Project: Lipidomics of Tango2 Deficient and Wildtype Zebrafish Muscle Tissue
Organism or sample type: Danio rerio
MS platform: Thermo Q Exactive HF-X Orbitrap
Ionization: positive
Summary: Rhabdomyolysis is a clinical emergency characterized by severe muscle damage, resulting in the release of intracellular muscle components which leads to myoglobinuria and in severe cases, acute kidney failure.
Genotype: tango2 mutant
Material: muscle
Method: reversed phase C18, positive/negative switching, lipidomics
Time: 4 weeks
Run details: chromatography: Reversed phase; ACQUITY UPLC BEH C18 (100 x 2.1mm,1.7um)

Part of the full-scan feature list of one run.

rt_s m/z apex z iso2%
932 942.850 7.2e6 1 -
932 680.634 4.9e6 - -
932 1734.521 3.1e6 1 -
932 1322.307 2.8e6 1 -
932 1334.333 1.4e6 - -
932 947.805 1.1e6 - -
932 1133.478 6.1e5 - -
932 349.132 5.9e5 - -
934 984.047 3.6e6 1 31
934 1001.075 1.7e6 1 -
934 1066.126 1.1e6 1 -
934 643.567 9.4e5 - -
934 531.408 7.5e5 - -
935 992.865 2.2e6 1 -
935 563.540 1.9e6 1 -
935 914.892 1.2e6 - -
937 966.855 2.4e6 - -
937 968.872 2.1e6 1 -
937 1087.041 1.1e6 1 -
938 894.819 2.3e6 - -
938 759.674 2.0e6 1 -
938 1873.504 1.8e6 - -
938 1018.883 1.8e6 1 -
938 786.746 8.4e5 - -
938 764.576 8.0e5 - -
938 1117.157 7.5e5 1 -
938 839.563 6.7e5 - -
938 391.285 6.4e5 - -
939 925.763 6.0e6 1 27
939 935.804 4.5e6 1 29
939 960.857 3.8e6 1 -
939 867.799 3.6e6 1 -
939 659.598 3.4e6 1 -
939 565.912 2.2e6 - -
939 463.843 1.5e6 - -
939 887.805 8.0e5 - -
939 700.607 7.5e5 - -
939 683.658 6.1e5 - -
939 419.316 5.4e5 - -
941 633.582 9.2e6 1 -
941 875.808 7.7e6 - -
941 982.880 7.4e6 - -
941 899.747 6.1e6 1 26
941 934.841 4.9e6 1 17
941 658.586 2.3e6 - -
941 951.778 1.8e6 1 -
941 1182.061 1.7e6 1 -
941 942.921 1.7e6 1 -
941 986.878 1.6e6 - -
941 752.751 1.3e6 - -
941 987.831 9.9e5 - -
941 914.823 6.9e5 - -
942 873.732 4.6e6 1 -
942 908.827 2.9e6 - -
942 841.785 2.5e6 1 -
942 1037.001 1.5e6 1 -
942 884.882 1.2e6 1 -
942 1096.135 1.1e6 1 -
942 806.571 9.5e5 - -
942 510.851 7.4e5 - -
942 787.751 5.4e5 - -
943 1032.898 3.0e6 1 -
943 1808.539 2.8e6 1 -
943 1514.621 6.3e5 - -
945 961.819 2.7e6 1 28
945 977.795 1.3e6 1 -
945 1012.892 9.8e5 - -
946 1006.882 5.4e6 1 37
946 661.614 4.5e6 1 -
946 657.583 4.3e6 - -
946 939.840 1.5e6 1 -
946 948.933 8.7e5 - -
946 928.907 6.6e5 - -
946 837.549 5.9e5 - -
948 651.593 7.5e6 1 -
948 952.890 1.7e6 1 -
948 1946.528 1.3e6 - -
948 1127.071 1.2e6 1 -
949 879.744 5.7e5 - -
950 827.786 6.0e5 - -
950 327.079 5.1e5 - -
950 567.527 5.0e5 - -
950 227.139 5.0e5 - -
952 619.567 3.2e6 1 -
952 897.787 2.9e6 - -
952 948.858 1.1e6 1 -
952 913.765 1.0e6 1 -
952 304.300 4.7e5 - -
953 944.867 6.5e6 1 -
953 1883.561 2.8e6 1 -
953 1051.018 2.3e6 1 -
953 1101.054 2.0e6 1 36
953 1882.560 1.5e6 - -
953 1069.031 1.0e6 1 -
953 887.749 9.1e5 1 -
953 956.938 8.8e5 - -
953 949.820 8.8e5 1 -
955 593.552 6.7e6 1 11
955 871.775 2.3e6 - -
955 923.806 1.9e6 - -
